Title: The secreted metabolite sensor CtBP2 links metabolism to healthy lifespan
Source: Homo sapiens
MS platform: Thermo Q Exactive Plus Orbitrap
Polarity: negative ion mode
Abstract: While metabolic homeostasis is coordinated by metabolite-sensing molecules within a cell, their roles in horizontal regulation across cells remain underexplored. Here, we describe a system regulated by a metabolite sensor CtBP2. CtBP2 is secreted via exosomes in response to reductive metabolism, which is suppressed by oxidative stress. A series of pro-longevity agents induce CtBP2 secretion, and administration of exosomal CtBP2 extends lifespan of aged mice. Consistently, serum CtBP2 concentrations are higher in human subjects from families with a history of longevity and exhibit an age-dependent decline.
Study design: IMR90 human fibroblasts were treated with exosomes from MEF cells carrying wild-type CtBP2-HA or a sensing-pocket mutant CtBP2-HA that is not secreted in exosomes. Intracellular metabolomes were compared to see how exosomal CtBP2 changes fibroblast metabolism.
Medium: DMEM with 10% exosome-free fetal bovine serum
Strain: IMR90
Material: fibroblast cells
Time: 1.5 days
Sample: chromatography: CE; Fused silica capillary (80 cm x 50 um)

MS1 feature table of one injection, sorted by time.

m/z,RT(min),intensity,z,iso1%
88.988,5.92,8.2e4,-,-
174.947,5.92,3.4e4,-,-
260.125,5.94,7.5e3,-,-
94.981,5.97,4.7e4,-,-
76.970,5.97,1.8e4,-,-
564.303,5.97,8.2e3,1,32
176.936,5.98,2.3e4,-,-
314.905,5.98,5.0e3,-,-
236.902,5.99,7.4e3,-,-
632.204,5.99,5.6e3,-,-
108.996,6.00,3.5e4,-,-
452.167,6.00,1.4e4,1,20
569.273,6.00,4.8e3,1,20
73.569,6.01,1.5e4,-,-
619.288,6.01,1.2e4,1,30
73.680,6.02,6.0e3,-,-
957.037,6.03,8.2e3,-,-
782.061,6.03,6.9e3,-,-
98.974,6.03,5.0e3,-,-
595.288,6.03,4.8e3,-,-
711.089,6.05,1.9e5,2,52
662.603,6.05,1.8e5,1,8
73.569,6.05,1.2e5,-,-
540.054,6.05,1.1e5,1,17
758.089,6.05,1.1e5,1,26
993.657,6.05,6.5e4,2,69
682.014,6.05,4.4e4,1,17
1042.645,6.05,4.4e4,2,72
73.680,6.05,1.9e4,-,-
79.012,6.05,8.5e3,-,-
710.095,6.05,8.3e3,2,58
760.580,6.05,5.7e3,-,-
858.056,6.06,1.1e5,1,27
752.097,6.06,4.6e4,1,26
84.455,6.06,2.0e4,-,-
710.009,6.06,1.3e4,1,16
201.124,6.06,5.2e3,-,-
956.034,6.06,2.6e4,-,-
907.044,6.06,5.6e3,2,68
274.141,6.08,1.9e4,1,14
260.125,6.08,8.3e3,-,-
98.974,6.08,5.2e3,-,-
88.988,6.09,5.2e4,-,-
186.965,6.09,4.6e4,-,-
108.996,6.09,3.5e4,-,-
556.002,6.09,1.8e4,-,-
216.099,6.09,7.3e3,-,-
492.194,6.09,6.3e3,1,19
166.066,6.09,4.9e3,-,-
202.083,6.10,5.8e3,-,-
75.562,6.12,1.8e4,-,-
447.209,6.13,8.2e3,1,20
567.702,6.13,6.5e3,2,61
560.694,6.13,6.1e3,2,48
258.146,6.14,1.1e4,1,21
305.021,6.14,5.2e3,-,-
418.183,6.14,4.9e3,-,-
207.044,6.15,1.3e4,-,-
288.131,6.15,5.5e3,-,-
529.170,6.15,5.1e3,-,-
243.171,6.16,9.0e3,-,-
433.194,6.16,6.8e3,-,-
76.970,6.17,1.7e4,-,-
635.679,6.17,6.4e3,2,40
613.147,6.17,6.3e3,1,34
448.168,6.17,4.9e3,1,25
515.170,6.18,4.0e4,1,22
88.988,6.20,4.9e4,-,-
158.925,6.20,6.5e3,-,-
485.282,6.21,4.1e4,1,35
586.854,6.21,1.5e4,-,-
98.974,6.21,5.8e3,-,-
547.282,6.21,5.6e3,1,26
229.156,6.22,1.8e4,1,13
175.072,6.22,5.1e3,-,-
75.562,6.23,1.7e4,-,-
556.002,6.23,1.7e4,-,-
201.124,6.23,1.2e4,1,10
244.130,6.23,9.9e3,1,17
158.925,6.23,8.5e3,-,-
487.665,6.23,8.1e3,2,43
479.196,6.23,7.3e3,1,33
421.157,6.23,5.1e3,1,24
488.877,6.24,2.7e4,-,-
194.946,6.25,2.1e5,1,1
176.936,6.25,3.3e4,-,-
684.830,6.25,5.3e3,-,-
547.120,6.26,2.0e4,1,15
487.100,6.26,1.7e4,1,19
585.076,6.26,1.3e4,1,19
88.988,6.27,4.0e4,-,-
145.062,6.27,1.1e4,-,-
231.135,6.27,7.0e3,-,-
247.112,6.27,6.9e3,-,-
380.182,6.27,5.0e3,-,-
445.157,6.28,5.9e3,1,22
94.981,6.29,4.0e4,-,-
217.119,6.30,6.9e4,1,10
187.109,6.31,1.4e4,1,13
315.096,6.31,1.1e4,1,9
